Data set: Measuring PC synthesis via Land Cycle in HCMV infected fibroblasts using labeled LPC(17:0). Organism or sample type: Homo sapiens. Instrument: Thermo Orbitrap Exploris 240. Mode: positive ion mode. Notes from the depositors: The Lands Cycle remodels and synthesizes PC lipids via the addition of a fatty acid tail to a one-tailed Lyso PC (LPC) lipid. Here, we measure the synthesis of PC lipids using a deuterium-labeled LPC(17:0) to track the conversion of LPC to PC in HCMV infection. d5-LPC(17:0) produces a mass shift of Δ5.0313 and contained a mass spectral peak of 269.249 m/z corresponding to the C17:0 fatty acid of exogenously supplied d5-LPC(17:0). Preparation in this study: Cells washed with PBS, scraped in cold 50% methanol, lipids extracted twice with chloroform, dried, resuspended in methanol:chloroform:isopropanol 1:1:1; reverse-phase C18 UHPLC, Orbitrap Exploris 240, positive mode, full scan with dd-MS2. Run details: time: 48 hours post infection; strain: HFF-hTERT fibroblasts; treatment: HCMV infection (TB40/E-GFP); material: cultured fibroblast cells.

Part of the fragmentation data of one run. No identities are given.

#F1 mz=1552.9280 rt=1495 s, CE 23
m/z (Th), rel_int [%]
228.9659, 100
499.0614, 24
598.6448, 22
610.6928, 21
961.0932, 23
963.8788, 20
1322.1105, 23
1501.2050, 24

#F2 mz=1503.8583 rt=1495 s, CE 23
m/z (Th), rel_int [%]
159.5866, 87
187.6441, 77
193.9431, 81
272.2293, 90
276.5490, 84
311.1546, 74
370.4579, 100
710.4086, 87
1027.6863, 100
1034.0498, 100
1343.7600, 97
1478.8431, 99

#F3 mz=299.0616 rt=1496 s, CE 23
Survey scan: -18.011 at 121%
m/z (Th), rel_int [%]
99.9377, 47
126.1157, 41
154.0912, 42
178.9645, 46
225.1275, 100

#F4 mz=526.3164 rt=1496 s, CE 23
m/z (Th), rel_int [%]
60.9643, 77
66.0692, 81
79.9041, 87
167.2189, 100
378.0814, 93
430.9119, 87

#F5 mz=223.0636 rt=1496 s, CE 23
m/z (Th), rel_int [%]
70.4546, 15
71.5151, 15
84.0173, 14
98.6658, 15
145.2819, 15
223.0629, 100

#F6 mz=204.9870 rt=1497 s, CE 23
m/z (Th), rel_int [%]
88.9781, 21
171.2216, 10
202.0659, 17
202.0895, 18
204.9867, 100

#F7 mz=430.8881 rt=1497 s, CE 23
m/z (Th), rel_int [%]
57.0764, 46
96.0175, 40
99.0383, 42
109.8587, 42
360.0285, 100
361.0272, 97
402.9201, 49

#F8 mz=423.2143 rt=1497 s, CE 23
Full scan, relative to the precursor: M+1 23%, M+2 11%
m/z (Th), rel_int [%]
60.9613, 6
88.9781, 7
155.0258, 6
228.9578, 10
228.9730, 18
261.0660, 5
266.0906, 5
326.0244, 5
423.2140, 100

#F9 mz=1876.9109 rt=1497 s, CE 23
m/z (Th), rel_int [%]
161.5316, 22
192.2806, 22
202.0895, 42
215.8566, 21
218.2768, 22
228.9701, 100
243.5395, 22
435.5164, 26
446.6176, 23
667.4391, 35
832.6246, 30
1549.1937, 26
1766.2803, 26

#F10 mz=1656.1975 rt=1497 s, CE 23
m/z (Th), rel_int [%]
166.4411, 24
193.3774, 25
228.9722, 100
592.9068, 26
646.7108, 26
881.0637, 26
885.4298, 36
1453.2382, 29

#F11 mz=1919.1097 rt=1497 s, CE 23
m/z (Th), rel_int [%]
202.0893, 100
210.7176, 60
234.5293, 56
258.2045, 64
309.9815, 58
440.4603, 56
819.2813, 69

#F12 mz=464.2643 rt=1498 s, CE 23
m/z (Th), rel_int [%]
51.9155, 100
77.0118, 86
79.0809, 88
112.8941, 81
176.9585, 81
185.0100, 81
319.0316, 88
340.6562, 82

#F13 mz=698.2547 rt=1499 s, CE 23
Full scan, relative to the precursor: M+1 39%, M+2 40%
m/z (Th), rel_int [%]
80.6665, 92
87.6244, 88
88.9781, 98
93.6817, 91
98.6952, 85
103.6970, 88
142.5033, 90
572.9037, 100
666.7694, 89

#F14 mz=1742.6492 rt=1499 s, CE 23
m/z (Th), rel_int [%]
158.9978, 77
277.0225, 62
377.7669, 66
951.7659, 76
953.5658, 78
1099.5735, 81
1174.9598, 100

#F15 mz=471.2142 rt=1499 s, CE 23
m/z (Th), rel_int [%]
95.9642, 16
201.0020, 19
312.7342, 19
334.7220, 15
339.0215, 17
342.9861, 16
471.2143, 100

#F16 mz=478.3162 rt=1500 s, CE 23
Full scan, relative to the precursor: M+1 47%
m/z (Th), rel_int [%]
70.9601, 59
77.9680, 56
88.9780, 65
202.0894, 100

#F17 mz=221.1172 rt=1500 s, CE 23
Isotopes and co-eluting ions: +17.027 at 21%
m/z (Th), rel_int [%]
83.8862, 5
90.9768, 18
104.0996, 6
113.0701, 4
130.8311, 4
214.1477, 4
221.1172, 100

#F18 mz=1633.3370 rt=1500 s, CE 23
m/z (Th), rel_int [%]
199.2160, 97
282.5401, 81
304.2223, 92
490.7076, 94
728.0436, 100
1151.8459, 89
1169.3137, 89
1258.7919, 98

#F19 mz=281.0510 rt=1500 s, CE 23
m/z (Th), rel_int [%]
154.9059, 36
159.0718, 30
266.7747, 35
269.1281, 36
281.0509, 100

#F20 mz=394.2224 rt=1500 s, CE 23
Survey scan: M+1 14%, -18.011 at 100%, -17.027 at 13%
m/z (Th), rel_int [%]
53.0210, 48
57.9195, 49
66.8956, 53
69.0040, 48
88.9781, 56
88.9837, 48
93.1226, 46
97.9741, 47
106.1281, 49
202.0896, 100
278.1026, 51
291.8741, 51
322.7455, 47
348.0567, 43

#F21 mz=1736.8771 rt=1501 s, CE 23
m/z (Th), rel_int [%]
156.5888, 74
163.5573, 86
174.2695, 81
231.1110, 77
1092.2104, 100

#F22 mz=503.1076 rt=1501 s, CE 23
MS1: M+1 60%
m/z (Th), rel_int [%]
114.9468, 34
149.0452, 44
167.0560, 56
281.0510, 58
299.0616, 100
415.0380, 73
444.1871, 38
451.0574, 45
453.0149, 43

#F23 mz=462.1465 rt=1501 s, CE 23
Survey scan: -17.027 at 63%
m/z (Th), rel_int [%]
52.7822, 81
58.5973, 79
73.1909, 85
80.1776, 80
85.3109, 82
93.3814, 79
135.1965, 100
191.4685, 82
272.5841, 92
333.1217, 86

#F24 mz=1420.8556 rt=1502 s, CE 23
m/z (Th), rel_int [%]
156.0530, 37
202.0892, 43
228.9716, 100
327.9804, 35
411.7106, 35
583.9390, 35

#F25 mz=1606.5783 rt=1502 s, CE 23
m/z (Th), rel_int [%]
395.8914, 96
419.9203, 91
514.5929, 95
608.3887, 91
926.6003, 94
981.2095, 93
1317.6991, 100

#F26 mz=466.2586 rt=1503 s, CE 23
m/z (Th), rel_int [%]
206.0124, 97
240.2583, 90
257.7896, 95
268.7102, 100
309.9699, 90

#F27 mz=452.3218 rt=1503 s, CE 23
m/z (Th), rel_int [%]
76.3724, 67
94.6515, 76
103.1238, 68
106.1537, 77
146.4788, 74
146.7068, 75
217.2451, 71
228.9649, 100

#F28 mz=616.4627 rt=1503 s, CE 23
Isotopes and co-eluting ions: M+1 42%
m/z (Th), rel_int [%]
382.3001, 88
437.8716, 88
461.0224, 92
476.8091, 100
574.5516, 90

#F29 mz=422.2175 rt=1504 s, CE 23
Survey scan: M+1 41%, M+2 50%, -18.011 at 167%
m/z (Th), rel_int [%]
77.9135, 18
83.9365, 17
92.8633, 21
228.9666, 100
313.0609, 19
384.2846, 21

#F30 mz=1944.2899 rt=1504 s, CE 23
m/z (Th), rel_int [%]
150.6976, 68
171.2351, 71
202.0894, 100
545.2629, 70
586.7906, 71
711.6531, 70
721.0921, 69
860.1206, 72
938.7135, 65
1305.2996, 81
1760.4335, 79

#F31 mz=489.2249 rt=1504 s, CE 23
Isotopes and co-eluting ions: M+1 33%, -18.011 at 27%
m/z (Th), rel_int [%]
59.9209, 88
219.9165, 100
272.1361, 84
289.8757, 93
353.1599, 97
385.9898, 90

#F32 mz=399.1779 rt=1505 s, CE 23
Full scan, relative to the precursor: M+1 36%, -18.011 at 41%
m/z (Th), rel_int [%]
76.8676, 2
88.9731, 2
89.7313, 2
92.6897, 2
116.3512, 2
117.2889, 2
120.8459, 2
187.7353, 2
399.1776, 100

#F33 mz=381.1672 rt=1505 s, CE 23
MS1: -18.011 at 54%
m/z (Th), rel_int [%]
63.4982, 6
84.2031, 5
115.6812, 5
120.0793, 6
143.2551, 6
283.3882, 7
381.1674, 100

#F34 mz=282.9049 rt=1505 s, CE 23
m/z (Th), rel_int [%]
69.9072, 78
111.9576, 72
174.1179, 62
202.0895, 100

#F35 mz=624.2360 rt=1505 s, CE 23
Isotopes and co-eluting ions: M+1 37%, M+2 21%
m/z (Th), rel_int [%]
193.1821, 48
202.0896, 100
216.8113, 53
283.9936, 55
338.7726, 53
351.7698, 61

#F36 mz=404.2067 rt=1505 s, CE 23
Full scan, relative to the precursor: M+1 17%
m/z (Th), rel_int [%]
59.2414, 86
68.6077, 100
83.6213, 76
96.1985, 83
199.6016, 80
272.7035, 91
330.1729, 92

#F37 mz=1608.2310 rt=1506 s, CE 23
m/z (Th), rel_int [%]
200.8462, 92
267.6090, 76
369.8644, 71
403.5184, 75
440.7714, 78
480.2284, 100
524.6047, 73

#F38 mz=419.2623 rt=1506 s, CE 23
m/z (Th), rel_int [%]
82.0244, 81
120.0391, 89
213.7774, 77
226.0628, 94
228.9685, 100
325.6671, 91
336.1130, 91

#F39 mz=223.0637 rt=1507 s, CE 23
m/z (Th), rel_int [%]
68.9773, 20
107.8542, 16
202.0776, 75
207.0322, 15
223.0637, 100

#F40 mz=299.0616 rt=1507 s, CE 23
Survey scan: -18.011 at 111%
m/z (Th), rel_int [%]
172.1904, 18
202.0777, 100
203.0821, 21
238.8733, 20

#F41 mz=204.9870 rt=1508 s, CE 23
m/z (Th), rel_int [%]
88.9783, 17
137.8959, 13
151.1289, 14
202.0776, 74
204.9869, 100

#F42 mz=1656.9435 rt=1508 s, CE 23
m/z (Th), rel_int [%]
189.9583, 23
202.0779, 100
208.3829, 25
277.3196, 23
637.5591, 23
648.7148, 28

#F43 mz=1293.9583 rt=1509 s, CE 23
m/z (Th), rel_int [%]
159.1048, 23
202.0784, 93
228.9668, 100
260.9838, 27
857.4574, 27

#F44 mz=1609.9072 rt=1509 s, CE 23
m/z (Th), rel_int [%]
151.6258, 14
153.1593, 15
157.5189, 17
161.6579, 17
192.2312, 17
192.5097, 19
202.0779, 100
202.6584, 18
228.9714, 26
234.9637, 15
353.6104, 18
396.3941, 17

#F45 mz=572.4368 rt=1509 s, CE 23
m/z (Th), rel_int [%]
90.9588, 16
124.9353, 14
137.9814, 14
177.1119, 15
197.0764, 17
202.0779, 100
203.0833, 15
204.1697, 14
223.2078, 13
238.2144, 14

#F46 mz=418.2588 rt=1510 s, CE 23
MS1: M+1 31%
m/z (Th), rel_int [%]
64.0728, 48
88.9781, 83
93.1224, 54
128.0122, 52
160.1882, 43
228.9620, 100
228.9758, 49
305.2216, 44
370.3576, 51

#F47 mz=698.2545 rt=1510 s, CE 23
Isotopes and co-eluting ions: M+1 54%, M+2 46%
m/z (Th), rel_int [%]
88.1115, 32
103.8485, 36
116.0353, 33
178.7805, 35
228.9590, 100
340.0874, 36
398.3418, 34
495.3447, 38
533.7527, 34
636.1008, 36
644.3585, 35

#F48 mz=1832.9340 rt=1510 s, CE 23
m/z (Th), rel_int [%]
153.0659, 20
228.9658, 100
271.9052, 22
342.4803, 21
601.0593, 18
1146.3046, 20

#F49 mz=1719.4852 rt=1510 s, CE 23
m/z (Th), rel_int [%]
151.5504, 80
161.1677, 70
175.5191, 74
179.9948, 79
293.1036, 79
321.9536, 87
899.7215, 100
1609.5951, 88

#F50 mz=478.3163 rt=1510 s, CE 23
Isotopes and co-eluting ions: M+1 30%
m/z (Th), rel_int [%]
66.0938, 100
101.0901, 74
101.9639, 87
122.8582, 72
130.9286, 84
216.2105, 81
228.9590, 91

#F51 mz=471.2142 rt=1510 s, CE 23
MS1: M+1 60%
m/z (Th), rel_int [%]
74.0733, 13
82.0734, 12
135.1194, 11
165.1321, 11
178.0675, 12
405.2130, 13
406.8997, 15
468.3474, 14
471.2150, 100

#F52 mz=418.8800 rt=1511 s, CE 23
m/z (Th), rel_int [%]
57.5522, 19
103.2119, 21
117.3544, 18
120.1463, 19
147.7018, 19
228.9660, 100
281.2894, 18

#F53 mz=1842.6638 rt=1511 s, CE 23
m/z (Th), rel_int [%]
154.4315, 73
158.7038, 80
285.7062, 77
293.2978, 90
338.3630, 83
566.7293, 79
672.7183, 74
683.6525, 92
1016.6655, 100
1452.1553, 89

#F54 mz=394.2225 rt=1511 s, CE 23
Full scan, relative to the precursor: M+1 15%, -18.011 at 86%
m/z (Th), rel_int [%]
50.0314, 84
200.1501, 83
225.8826, 100
301.9545, 99
366.9235, 97

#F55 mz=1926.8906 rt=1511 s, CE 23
m/z (Th), rel_int [%]
155.4410, 91
156.3785, 86
286.9455, 98
293.7335, 83
299.0738, 91
348.9432, 90
724.9088, 98
1083.1663, 100
1747.0187, 95

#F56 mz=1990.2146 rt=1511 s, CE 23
m/z (Th), rel_int [%]
172.7989, 89
179.6837, 79
202.1590, 79
307.7368, 100
534.9333, 77
845.9406, 96
985.0037, 93
1172.6062, 93

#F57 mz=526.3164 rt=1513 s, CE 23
m/z (Th), rel_int [%]
71.9101, 91
83.9957, 80
94.1088, 83
107.1388, 93
507.2564, 100

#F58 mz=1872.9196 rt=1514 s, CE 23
m/z (Th), rel_int [%]
261.2988, 82
278.1227, 85
704.5305, 100
1382.6731, 94
1401.5212, 99

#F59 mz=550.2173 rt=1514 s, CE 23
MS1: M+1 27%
m/z (Th), rel_int [%]
71.0930, 92
109.9534, 91
125.8354, 89
142.9138, 84
247.2413, 84
386.3725, 100
390.9809, 89

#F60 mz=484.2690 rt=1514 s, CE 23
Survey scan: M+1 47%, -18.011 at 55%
m/z (Th), rel_int [%]
53.0492, 100
121.8484, 96
143.1098, 91
